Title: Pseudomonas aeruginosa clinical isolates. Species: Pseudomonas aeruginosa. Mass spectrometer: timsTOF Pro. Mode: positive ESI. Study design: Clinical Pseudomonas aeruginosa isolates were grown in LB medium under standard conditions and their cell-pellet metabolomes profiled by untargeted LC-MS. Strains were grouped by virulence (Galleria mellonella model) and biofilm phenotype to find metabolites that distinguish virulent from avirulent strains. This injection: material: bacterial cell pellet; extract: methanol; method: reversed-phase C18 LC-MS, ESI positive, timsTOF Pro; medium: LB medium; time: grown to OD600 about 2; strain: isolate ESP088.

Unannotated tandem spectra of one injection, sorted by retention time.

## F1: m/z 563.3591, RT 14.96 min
|m/z|RA|
|-----|-----|
|96.0427|10|
|121.0480|6|
|136.0636|8|
|136.0767|7|
|175.0315|9|
|185.0936|8|
|210.1358|8|
|226.9471|10|
|273.2031|19|
|290.1959|9|
|292.1675|100|
|293.1720|25|
|294.1306|11|
|294.1836|77|
|295.1835|7|
|312.1906|11|
|378.2215|6|
|393.2009|7|

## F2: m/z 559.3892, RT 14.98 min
|m/z|RA|
|-----|-----|
|57.0693|7|
|72.0829|5|
|146.0670|5|
|155.0813|5|
|159.0679|44|
|162.0558|7|
|168.9785|7|
|172.0749|19|
|173.0806|6|
|186.0901|22|
|220.9330|5|
|235.1063|6|
|270.1876|11|
|272.2009|100|
|272.2353|9|
|273.2036|16|
|288.1939|64|
|289.1995|14|

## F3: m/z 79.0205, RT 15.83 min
|m/z|RA|
|-----|-----|
|46.9945|6|
|47.9657|2|
|48.9742|8|
|50.9726|3|
|56.9649|4|
|62.0183|13|
|62.9900|7|
|63.9973|100|
|65.0003|4|
|79.0207|60|

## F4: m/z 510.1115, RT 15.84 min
|m/z|RA|
|-----|-----|
|92.0508|4|
|120.0452|28|
|121.0484|2|
|130.0652|4|
|144.0443|2|
|146.0247|7|
|162.0543|17|
|168.0443|6|
|169.0527|2|
|178.0339|2|
|184.0207|6|
|186.0551|18|
|187.0598|2|
|202.0325|4|
|230.0270|15|
|349.0645|100|
|350.0677|18|
|351.0622|2|

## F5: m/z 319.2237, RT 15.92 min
|m/z|RA|
|-----|-----|
|120.0828|19|
|121.0897|16|
|153.0891|12|
|158.0912|9|
|164.9203|12|
|188.0669|5|
|189.0520|7|
|319.2257|100|

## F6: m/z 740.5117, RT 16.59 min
|m/z|RA|
|-----|-----|
|55.0544|12|
|58.0726|15|
|82.0773|16|
|120.9678|47|
|123.1191|10|
|164.0079|100|
|164.9181|16|
|179.1799|13|
|195.0024|12|
|276.9590|16|
|446.8507|12|
|538.9384|12|
|577.5145|20|
|578.5238|14|
|599.4897|15|
|697.4777|28|
|698.4759|14|
|740.5148|40|

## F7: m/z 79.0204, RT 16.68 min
|m/z|RA|
|-----|-----|
|45.5354|3|
|46.9937|31|
|61.0113|7|
|62.0181|10|
|63.9972|100|
|76.9993|7|
|79.0203|42|

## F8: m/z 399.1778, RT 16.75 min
|m/z|RA|
|-----|-----|
|81.0245|22|
|134.0953|10|
|142.9385|37|
|144.9330|16|
|156.9371|20|
|159.0663|6|
|165.1104|10|
|262.9553|11|
|281.0830|8|
|283.2677|9|
|362.7178|14|
|380.3148|5|
|381.0483|8|
|399.1796|100|

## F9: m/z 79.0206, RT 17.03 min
|m/z|RA|
|-----|-----|
|46.9871|3|
|46.9931|15|
|47.9926|8|
|50.9690|7|
|51.0235|6|
|54.4956|8|
|60.9735|6|
|61.0094|11|
|62.9898|9|
|63.9976|100|
|65.9653|10|
|79.0232|9|

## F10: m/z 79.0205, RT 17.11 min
|m/z|RA|
|-----|-----|
|46.0034|3|
|46.9942|8|
|61.0100|11|
|62.0179|21|
|62.9893|3|
|63.9974|100|
|79.0207|54|

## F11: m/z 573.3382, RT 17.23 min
|m/z|RA|
|-----|-----|
|71.0863|17|
|87.0444|16|
|119.0886|10|
|138.0507|6|
|164.9186|9|
|217.1196|13|
|248.2075|11|
|277.1753|11|
|392.8708|10|
|398.7617|6|
|454.8489|5|
|466.7807|5|
|526.7909|9|
|565.5527|17|
|573.3405|100|

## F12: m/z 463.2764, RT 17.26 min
|m/z|RA|
|-----|-----|
|71.0794|22|
|132.1016|8|
|133.0850|17|
|136.0615|13|
|177.1147|20|
|196.1278|11|
|213.0653|12|
|213.1090|7|
|225.9100|10|
|226.9531|8|
|272.1552|10|
|272.8718|8|
|280.1615|9|
|289.0598|7|
|316.9444|10|
|336.2750|8|
|385.2906|100|
|463.2783|47|

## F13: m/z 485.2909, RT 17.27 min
|m/z|RA|
|-----|-----|
|71.0848|6|
|85.1016|6|
|121.0634|5|
|133.0862|6|
|150.9791|6|
|154.1222|5|
|177.1103|5|
|317.1521|5|
|324.8179|6|
|345.1237|4|
|348.8595|4|
|349.0705|6|
|394.1703|5|
|403.2741|4|
|423.2541|4|
|461.0807|5|
|468.3137|4|
|485.2904|100|

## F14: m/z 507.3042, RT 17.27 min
|m/z|RA|
|-----|-----|
|70.0658|12|
|89.0632|10|
|102.0742|15|
|126.0666|12|
|133.0881|11|
|135.0783|12|
|136.0624|16|
|136.0733|13|
|142.0601|11|
|176.0657|9|
|185.0779|11|
|194.1208|11|
|247.0627|10|
|271.1559|10|
|381.2698|12|
|460.8691|13|
|481.1833|16|
|507.3029|100|

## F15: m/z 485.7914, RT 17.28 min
|m/z|RA|
|-----|-----|
|102.0694|16|
|121.0653|12|
|136.0636|18|
|154.0658|10|
|154.1211|10|
|186.9659|16|
|193.9557|10|
|200.9533|7|
|240.9817|13|
|241.1008|10|
|271.1506|10|
|347.1656|8|
|399.2424|11|
|485.7924|100|

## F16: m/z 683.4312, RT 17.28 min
|m/z|RA|
|-----|-----|
|81.0184|14|
|89.0588|12|
|125.0959|10|
|126.0662|13|
|128.0384|12|
|138.9674|11|
|140.0815|10|
|165.1124|12|
|203.0279|13|
|216.9375|15|
|220.0969|12|
|480.2011|9|
|484.6589|12|
|487.2284|12|
|489.2206|10|
|597.3212|15|
|628.4944|10|
|683.4319|100|

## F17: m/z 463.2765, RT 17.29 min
|m/z|RA|
|-----|-----|
|70.0648|22|
|80.0550|22|
|87.0992|16|
|121.0674|21|
|133.0854|29|
|155.0675|18|
|158.9662|15|
|164.0942|27|
|180.1012|15|
|229.1512|28|
|239.0887|16|
|287.1811|16|
|303.8709|12|
|380.2112|14|
|385.2895|67|
|386.8434|21|
|403.2643|25|
|463.2755|100|

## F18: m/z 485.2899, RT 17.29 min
|m/z|RA|
|-----|-----|
|89.0589|12|
|90.9783|14|
|110.0704|12|
|110.9765|12|
|116.9640|9|
|133.0838|20|
|155.1281|10|
|165.0571|7|
|175.0372|11|
|183.1008|9|
|227.1253|9|
|295.2153|8|
|326.2264|9|
|331.1693|8|
|449.3415|8|
|453.3334|10|
|465.2606|10|
|485.2907|100|

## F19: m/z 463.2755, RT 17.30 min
|m/z|RA|
|-----|-----|
|83.0108|22|
|86.0964|30|
|89.0592|29|
|125.0574|23|
|127.0387|18|
|133.0872|20|
|158.0952|16|
|177.1271|23|
|195.1244|17|
|199.0920|36|
|242.9105|27|
|349.2228|23|
|385.2968|49|
|418.2593|20|
|463.2751|100|

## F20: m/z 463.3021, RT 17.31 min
|m/z|RA|
|-----|-----|
|85.1028|12|
|86.1054|5|
|90.9768|13|
|98.0360|8|
|170.0932|3|
|187.1156|5|
|216.0953|7|
|219.1365|5|
|272.2020|5|
|289.1373|5|
|337.1717|2|
|385.2917|8|
|461.7950|4|
|463.3015|100|

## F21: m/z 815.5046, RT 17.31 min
|m/z|RA|
|-----|-----|
|80.9461|12|
|95.0460|13|
|97.0256|11|
|122.0695|7|
|126.0648|23|
|127.0343|9|
|135.0012|10|
|155.0694|8|
|156.0767|14|
|243.1152|9|
|251.0198|8|
|271.1529|7|
|287.1494|16|
|321.2072|9|
|379.1728|8|
|460.8058|9|
|675.3674|8|
|815.5049|100|

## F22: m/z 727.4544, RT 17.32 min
|m/z|RA|
|-----|-----|
|52.9996|11|
|135.0055|9|
|142.0606|9|
|169.0863|11|
|209.0760|11|
|228.9265|7|
|243.1180|7|
|271.1579|6|
|297.0659|7|
|335.2231|7|
|366.8692|6|
|374.1638|9|
|424.2094|6|
|476.2525|6|
|487.7683|8|
|524.3753|8|
|621.2119|6|
|727.4539|100|

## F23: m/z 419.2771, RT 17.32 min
|m/z|RA|
|-----|-----|
|80.9475|9|
|90.9765|16|
|123.0412|6|
|142.0596|4|
|158.0960|8|
|177.1254|9|
|207.1007|10|
|214.9128|7|
|220.1438|9|
|222.1179|13|
|229.9989|6|
|284.2681|4|
|419.2774|100|

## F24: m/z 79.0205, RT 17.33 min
|m/z|RA|
|-----|-----|
|46.9938|10|
|61.0097|18|
|62.0185|14|
|62.9896|20|
|63.9976|100|
|65.0002|15|
|79.0208|43|

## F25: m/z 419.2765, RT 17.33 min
|m/z|RA|
|-----|-----|
|81.0449|11|
|84.0195|10|
|90.9786|6|
|94.0751|8|
|111.1166|6|
|146.0618|6|
|190.9168|8|
|220.1344|7|
|221.1383|7|
|293.1379|5|
|313.1666|9|
|347.1906|4|
|376.2061|6|
|419.2758|100|

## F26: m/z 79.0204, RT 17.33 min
|m/z|RA|
|-----|-----|
|48.9725|4|
|57.9345|4|
|61.0109|26|
|62.0187|5|
|63.9971|100|
|67.9920|6|
|79.0208|58|

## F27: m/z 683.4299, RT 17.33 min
|m/z|RA|
|-----|-----|
|81.0199|9|
|114.0919|9|
|136.0746|9|
|155.0674|7|
|163.1118|10|
|166.1141|13|
|171.0585|8|
|176.0653|12|
|191.0720|9|
|226.9525|7|
|255.1567|8|
|273.1676|11|
|307.1519|7|
|308.1577|9|
|372.3004|7|
|419.2218|10|
|598.3235|9|
|683.4326|100|

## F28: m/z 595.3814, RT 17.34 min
|m/z|RA|
|-----|-----|
|59.0501|9|
|64.9757|9|
|110.1033|8|
|120.9858|6|
|147.0862|6|
|149.0979|6|
|150.0924|5|
|165.1101|7|
|171.0603|9|
|179.9655|8|
|202.0642|6|
|303.1385|11|
|348.9944|6|
|416.8561|8|
|421.7133|5|
|455.3752|5|
|593.4747|13|
|595.3798|100|

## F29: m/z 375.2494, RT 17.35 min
|m/z|RA|
|-----|-----|
|55.0538|10|
|64.9774|5|
|70.0655|12|
|103.0673|7|
|136.0766|6|
|149.0981|5|
|155.1090|11|
|164.0804|6|
|166.0925|5|
|172.1320|5|
|174.1290|8|
|178.0467|7|
|213.1726|6|
|239.0371|7|
|249.1079|10|
|297.1413|8|
|304.1376|5|
|375.2507|100|

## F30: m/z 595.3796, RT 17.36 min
|m/z|RA|
|-----|-----|
|83.0102|13|
|98.0327|6|
|120.0007|5|
|125.0572|6|
|140.0746|8|
|142.0585|6|
|156.9528|6|
|163.0544|4|
|170.0986|6|
|226.9435|5|
|255.2015|5|
|347.1673|4|
|365.7775|8|
|379.2484|7|
|461.2624|5|
|509.2827|6|
|529.8163|5|
|595.3792|100|

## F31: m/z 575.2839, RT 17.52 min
|m/z|RA|
|-----|-----|
|69.0687|9|
|90.9753|21|
|95.0600|5|
|104.0525|5|
|142.9392|9|
|176.9420|10|
|184.0991|5|
|241.0667|12|
|244.8900|5|
|305.1559|9|
|371.1625|9|
|380.0495|11|
|400.1177|9|
|408.2173|7|
|472.3272|7|
|560.1901|9|
|565.2619|11|
|575.2838|100|

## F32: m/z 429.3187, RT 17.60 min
|m/z|RA|
|-----|-----|
|59.0598|12|
|72.0792|10|
|90.9753|8|
|98.9213|6|
|101.0737|19|
|102.0534|8|
|143.0742|6|
|145.0521|8|
|150.0896|13|
|156.9540|17|
|158.9650|11|
|176.2219|5|
|189.0733|3|
|194.1124|6|
|198.1267|7|
|226.9547|11|
|371.1591|8|
|429.3191|100|

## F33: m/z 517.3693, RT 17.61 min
|m/z|RA|
|-----|-----|
|90.9772|15|
|118.0653|10|
|129.9874|6|
|137.0074|12|
|170.1232|6|
|185.1184|4|
|186.1168|4|
|189.1039|17|
|194.1188|8|
|315.1943|4|
|362.2126|6|
|404.2030|5|
|517.3689|100|

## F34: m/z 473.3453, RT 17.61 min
|m/z|RA|
|-----|-----|
|90.9818|5|
|95.0824|7|
|119.0174|7|
|127.0348|5|
|164.0298|9|
|169.9866|9|
|176.0693|8|
|179.0476|12|
|181.0345|8|
|190.0532|6|
|194.1138|5|
|277.1651|9|
|288.9086|10|
|377.2068|10|
|380.9865|4|
|473.3458|100|

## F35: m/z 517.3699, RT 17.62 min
|m/z|RA|
|-----|-----|
|71.0845|4|
|85.1012|6|
|101.0708|7|
|135.1057|6|
|144.9291|6|
|174.9366|6|
|189.1046|7|
|219.0619|5|
|244.8859|4|
|259.0971|4|
|441.2058|5|
|499.1985|5|
|515.3560|4|
|515.7938|4|
|517.3688|100|

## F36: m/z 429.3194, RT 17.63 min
|m/z|RA|
|-----|-----|
|59.0588|11|
|90.9777|24|
|100.1389|11|
|100.9730|6|
|101.0699|10|
|102.1281|12|
|142.0083|9|
|156.9568|7|
|158.9636|9|
|164.0682|6|
|165.1116|8|
|226.9554|6|
|235.1186|4|
|289.0784|9|
|366.2985|12|
|371.1586|9|
|429.3178|100|

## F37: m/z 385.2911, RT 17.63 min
|m/z|RA|
|-----|-----|
|70.0646|8|
|95.0623|11|
|101.0725|7|
|110.0699|11|
|115.0868|5|
|142.9381|8|
|161.9611|8|
|203.0391|8|
|217.1012|7|
|258.1490|6|
|385.2920|100|

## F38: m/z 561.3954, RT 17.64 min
|m/z|RA|
|-----|-----|
|81.0181|9|
|133.0846|7|
|158.0603|10|
|184.9861|10|
|206.8913|4|
|217.1337|6|
|243.0686|6|
|264.0721|5|
|288.9219|5|
|303.1407|5|
|327.9267|8|
|479.2603|3|
|507.0997|6|
|556.3549|5|
|561.3939|100|

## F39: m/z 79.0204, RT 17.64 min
|m/z|RA|
|-----|-----|
|46.9931|13|
|61.0099|4|
|63.9968|100|
|79.0209|25|

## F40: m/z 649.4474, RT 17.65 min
|m/z|RA|
|-----|-----|
|134.0877|10|
|149.0199|6|
|171.1015|12|
|184.9870|7|
|226.9557|12|
|226.9880|11|
|229.1566|7|
|244.8876|8|
|276.8260|11|
|321.1677|8|
|322.1389|7|
|347.1667|9|
|367.8781|11|
|381.1927|11|
|398.8773|7|
|475.1075|7|
|604.3210|8|
|649.4461|100|

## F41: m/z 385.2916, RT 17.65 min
|m/z|RA|
|-----|-----|
|70.0648|23|
|86.0935|4|
|110.0723|4|
|114.0586|6|
|123.0413|4|
|150.9249|8|
|155.0913|9|
|156.9544|4|
|176.0822|9|
|181.9486|6|
|193.0858|6|
|215.1393|10|
|218.1049|6|
|255.1518|7|
|359.7425|5|
|371.1737|4|
|385.2921|100|

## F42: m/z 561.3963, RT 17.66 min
|m/z|RA|
|-----|-----|
|110.0701|10|
|119.0870|7|
|120.0794|9|
|139.0012|6|
|142.9766|4|
|176.0636|8|
|186.0536|6|
|203.1035|7|
|215.9018|4|
|220.9394|4|
|230.0281|8|
|246.1399|6|
|288.0504|7|
|288.9223|7|
|349.0603|13|
|350.0588|4|
|496.2746|4|
|561.3956|100|

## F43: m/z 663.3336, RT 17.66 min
|m/z|RA|
|-----|-----|
|133.0846|7|
|142.9414|5|
|194.1166|6|
|204.9102|5|
|207.1709|4|
|239.0783|6|
|265.2524|5|
|281.1014|4|
|283.1122|4|
|293.1691|4|
|335.2209|5|
|337.2441|5|
|482.7980|5|
|515.3574|4|
|520.8044|5|
|577.0961|5|
|579.4410|5|
|663.3329|100|

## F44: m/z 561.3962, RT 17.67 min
|m/z|RA|
|-----|-----|
|70.0661|8|
|86.0974|5|
|120.0447|13|
|120.0530|9|
|139.0010|8|
|146.0241|8|
|147.0218|9|
|158.0604|6|
|204.1004|5|
|226.9510|5|
|229.0206|6|
|230.0302|13|
|232.9083|8|
|349.0608|16|
|350.0685|8|
|351.0794|6|
|418.3418|6|
|561.3956|100|

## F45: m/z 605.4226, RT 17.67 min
|m/z|RA|
|-----|-----|
|81.0172|9|
|84.0812|9|
|101.0699|5|
|191.0181|9|
|191.0873|12|
|196.0678|7|
|214.9104|6|
|281.1265|5|
|294.9378|5|
|326.9829|4|
|343.2251|5|
|363.3261|6|
|384.8862|6|
|537.2212|7|
|592.7457|5|
|603.4120|4|
|605.4208|100|

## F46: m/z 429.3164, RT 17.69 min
|m/z|RA|
|-----|-----|
|90.9781|15|
|101.0703|19|
|110.0718|9|
|124.0356|9|
|158.9673|29|
|165.1102|11|
|182.0014|6|
|194.1155|28|
|224.9410|7|
|226.9514|8|
|233.0725|9|
|253.0999|8|
|294.9346|6|
|350.9820|6|
|351.1706|6|
|368.1794|7|
|397.2388|9|
|429.3173|100|

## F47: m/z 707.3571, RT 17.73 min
|m/z|RA|
|-----|-----|
|57.0690|10|
|81.0184|11|
|83.0835|9|
|131.0095|10|
|165.1083|9|
|195.1209|9|
|196.0679|8|
|207.1708|12|
|239.1005|9|
|284.1125|9|
|301.0256|8|
|305.1147|8|
|330.1612|10|
|376.2469|14|
|386.2615|10|
|455.2917|10|
|546.7927|10|
|707.3597|100|

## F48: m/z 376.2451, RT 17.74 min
|m/z|RA|
|-----|-----|
|109.1007|6|
|120.0826|11|
|142.0304|6|
|147.1089|6|
|155.1073|7|
|166.0904|11|
|287.1477|10|
|347.2805|5|
|376.2452|100|

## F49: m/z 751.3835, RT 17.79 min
|m/z|RA|
|-----|-----|
|67.0143|20|
|90.9761|27|
|142.9398|17|
|149.0161|11|
|151.0347|18|
|156.9544|11|
|161.0153|10|
|176.0657|17|
|226.8945|10|
|236.2105|11|
|265.2572|13|
|271.1508|11|
|282.8773|11|
|389.0874|11|
|392.8245|11|
|425.2172|18|
|533.1476|11|
|751.3869|100|

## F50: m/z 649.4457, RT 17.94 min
|m/z|RA|
|-----|-----|
|98.9846|8|
|156.0764|10|
|165.1119|9|
|194.1133|6|
|205.1142|13|
|222.9056|10|
|224.9406|15|
|239.1652|6|
|259.1314|8|
|321.1956|12|
|328.8384|10|
|380.8683|5|
|560.0623|5|
|647.6287|5|
|649.4457|100|

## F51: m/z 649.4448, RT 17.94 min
|m/z|RA|
|-----|-----|
|80.9506|9|
|81.0172|12|
|139.0800|6|
|142.9375|6|
|144.0759|25|
|165.1139|9|
|209.0883|6|
|216.9237|7|
|226.9522|13|
|229.1447|12|
|321.1361|7|
|340.0469|6|
|362.8688|6|
|385.2327|7|
|397.1407|8|
|426.1392|7|
|501.2056|6|
|649.4462|100|

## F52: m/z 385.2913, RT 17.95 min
|m/z|RA|
|-----|-----|
|60.0539|10|
|70.0646|10|
|90.9755|7|
|93.0743|8|
|96.9218|6|
|156.9563|8|
|164.9289|6|
|215.1429|6|
|344.9282|4|
|385.2898|100|

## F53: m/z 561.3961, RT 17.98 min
|m/z|RA|
|-----|-----|
|55.0552|7|
|70.0635|7|
|118.0785|10|
|163.1107|6|
|164.9171|7|
|176.0651|6|
|198.1250|5|
|205.0287|8|
|217.1218|7|
|252.1260|5|
|309.9096|4|
|399.2021|9|
|512.3260|4|
|512.8235|15|
|513.3232|6|
|561.3971|100|

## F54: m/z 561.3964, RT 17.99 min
|m/z|RA|
|-----|-----|
|81.0182|13|
|85.1016|12|
|87.0429|6|
|98.9209|11|
|119.0481|9|
|133.0837|7|
|136.0620|14|
|156.9531|9|
|195.1143|12|
|235.0966|9|
|237.1489|9|
|413.1332|6|
|414.8368|9|
|418.9258|6|
|512.3273|9|
|516.2393|7|
|528.8098|8|
|561.3982|100|

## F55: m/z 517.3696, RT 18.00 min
|m/z|RA|
|-----|-----|
|128.1076|7|
|133.0628|7|
|136.0603|6|
|177.0661|3|
|186.1201|11|
|187.0917|4|
|188.0923|7|
|189.1014|4|
|210.1109|7|
|210.1298|4|
|221.0705|5|
|240.8551|4|
|316.8379|5|
|450.1541|3|
|468.7928|7|
|471.0556|3|
|515.3637|5|
|517.3687|100|

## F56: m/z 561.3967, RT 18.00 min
|m/z|RA|
|-----|-----|
|86.0950|8|
|90.9786|10|
|138.9123|8|
|156.0783|8|
|174.0084|7|
|177.1446|7|
|179.9752|8|
|183.1473|7|
|226.9503|7|
|235.1430|4|
|288.9266|6|
|304.8602|7|
|316.1830|5|
|385.2672|6|
|471.0405|4|
|512.8202|5|
|559.3337|9|
|561.3982|100|

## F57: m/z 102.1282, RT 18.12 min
|m/z|RA|
|-----|-----|
|58.0659|12|
|59.0607|9|
|72.0843|6|
|74.0967|21|
|75.9760|8|
|84.9601|6|
|102.1286|100|

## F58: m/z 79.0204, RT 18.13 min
|m/z|RA|
|-----|-----|
|45.9868|5|
|46.1712|3|
|46.9947|12|
|60.4807|7|
|62.0168|6|
|62.9889|5|
|63.9970|100|
|69.4860|5|
|79.0205|17|

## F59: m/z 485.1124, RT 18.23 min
|m/z|RA|
|-----|-----|
|70.0654|8|
|81.0165|15|
|89.0590|17|
|97.1029|16|
|111.0805|8|
|125.1341|15|
|131.0845|8|
|214.1234|13|
|226.0636|9|
|226.1154|11|
|313.2848|12|
|349.0349|11|
|389.0232|12|
|453.2998|12|
|485.1129|100|

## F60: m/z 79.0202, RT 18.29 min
|m/z|RA|
|-----|-----|
|45.9870|6|
|59.9651|7|
|62.0186|14|
|62.9888|12|
|63.9975|100|
|79.0200|91|

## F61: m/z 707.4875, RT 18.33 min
|m/z|RA|
|-----|-----|
|71.0838|9|
|80.9475|6|
|112.0506|6|
|216.9258|6|
|232.0903|4|
|232.9109|10|
|244.8873|12|
|373.1931|5|
|428.2382|5|
|494.7888|8|
|497.3294|8|
|518.7947|6|
|565.5132|9|
|578.8036|6|
|624.8146|6|
|628.7798|6|
|705.5010|6|
|707.4876|100|

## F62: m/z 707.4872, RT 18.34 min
|m/z|RA|
|-----|-----|
|57.0685|14|
|82.9440|7|
|90.9755|8|
|95.0842|8|
|98.9182|11|
|184.9859|9|
|242.9420|6|
|272.1611|6|
|304.8575|8|
|318.9531|9|
|360.8506|7|
|370.8698|8|
|376.2466|6|
|379.2272|7|
|587.8311|10|
|595.5038|7|
|614.7837|8|
|707.4880|100|

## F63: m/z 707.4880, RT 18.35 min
|m/z|RA|
|-----|-----|
|70.0656|9|
|106.9488|7|
|107.0838|8|
|108.0537|12|
|158.9654|7|
|164.9185|13|
|165.1180|10|
|218.8988|7|
|226.9496|10|
|261.1821|7|
|377.3134|6|
|378.9044|9|
|379.1357|6|
|420.7818|11|
|420.8019|6|
|434.8533|8|
|495.8067|7|
|707.4907|100|

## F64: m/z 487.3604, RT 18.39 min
|m/z|RA|
|-----|-----|
|80.9471|7|
|120.0797|5|
|123.1173|6|
|131.0671|5|
|147.0404|4|
|156.9547|10|
|158.9634|7|
|165.1135|5|
|192.1002|3|
|216.9205|5|
|217.0037|4|
|224.9105|6|
|226.9526|5|
|282.9036|6|
|286.9034|4|
|298.9402|4|
|351.1461|4|
|487.3595|100|

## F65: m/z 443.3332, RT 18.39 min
|m/z|RA|
|-----|-----|
|80.9467|6|
|82.9825|6|
|129.0706|6|
|142.9382|3|
|174.1267|7|
|188.0706|4|
|230.1153|5|
|308.9063|5|
|402.2415|3|
|426.2374|4|
|443.3336|100|

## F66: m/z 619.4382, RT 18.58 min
|m/z|RA|
|-----|-----|
|90.9756|34|
|156.9528|5|
|196.8638|4|
|202.0866|7|
|210.1266|7|
|271.6977|5|
|290.9178|5|
|292.1583|11|
|295.2211|11|
|493.3775|6|
|516.3702|6|
|587.3594|5|
|617.3462|7|
|619.4371|100|

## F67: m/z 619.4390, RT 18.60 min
|m/z|RA|
|-----|-----|
|80.9489|9|
|148.0764|14|
|177.0186|9|
|200.0723|10|
|216.9192|9|
|368.8193|7|
|436.8285|7|
|440.7751|6|
|502.3158|11|
|604.3365|5|
|619.4383|100|

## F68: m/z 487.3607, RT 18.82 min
|m/z|RA|
|-----|-----|
|80.9479|3|
|90.9774|4|
|110.1051|5|
|144.1057|8|
|156.9542|5|
|157.9633|5|
|160.1141|7|
|165.1137|15|
|194.1258|7|
|305.2155|4|
|325.1238|5|
|409.2633|3|
|487.3593|100|

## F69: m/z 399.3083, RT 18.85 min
|m/z|RA|
|-----|-----|
|81.0183|17|
|94.0265|6|
|110.1067|3|
|123.0672|6|
|136.9313|7|
|149.0176|9|
|156.9590|8|
|163.1220|7|
|197.1330|7|
|210.1096|13|
|211.1136|6|
|217.1056|7|
|288.9344|3|
|292.0676|3|
|383.3032|3|
|399.3083|100|

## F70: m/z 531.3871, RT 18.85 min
|m/z|RA|
|-----|-----|
|57.0703|11|
|81.0689|8|
|101.0713|10|
|158.9642|10|
|173.1044|9|
|277.1843|7|
|278.9055|6|
|282.2213|8|
|339.0072|7|
|379.8506|5|
|531.3876|100|

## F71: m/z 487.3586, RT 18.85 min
|m/z|RA|
|-----|-----|
|80.9475|5|
|144.9122|6|
|150.0604|6|
|158.9633|6|
|174.0857|7|
|187.0012|3|
|194.1135|7|
|214.9128|4|
|216.9211|14|
|222.1251|4|
|224.9481|4|
|226.9510|8|
|262.1735|5|
|294.9430|4|
|399.2095|4|
|414.3096|5|
|429.9575|5|
|487.3594|100|

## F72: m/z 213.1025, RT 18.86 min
|m/z|RA|
|-----|-----|
|81.0712|5|
|90.0471|6|
|116.0569|11|
|142.0491|10|
|155.0603|7|
|169.0764|24|
|170.0850|44|
|171.0850|4|
|198.0778|20|
|213.1043|100|

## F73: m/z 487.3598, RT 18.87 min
|m/z|RA|
|-----|-----|
|80.9462|10|
|81.0186|7|
|90.9774|5|
|98.9210|15|
|107.0742|7|
|135.0020|10|
|156.9550|12|
|158.9624|9|
|164.9192|8|
|165.0117|12|
|173.0758|5|
|191.0765|12|
|214.9174|6|
|226.9520|11|
|287.1366|6|
|374.2759|6|
|487.3595|100|

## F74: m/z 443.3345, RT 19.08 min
|m/z|RA|
|-----|-----|
|57.0680|8|
|80.9495|5|
|147.0686|4|
|147.1051|6|
|218.9223|6|
|301.1302|6|
|354.1414|4|
|441.3835|11|
|443.3344|100|
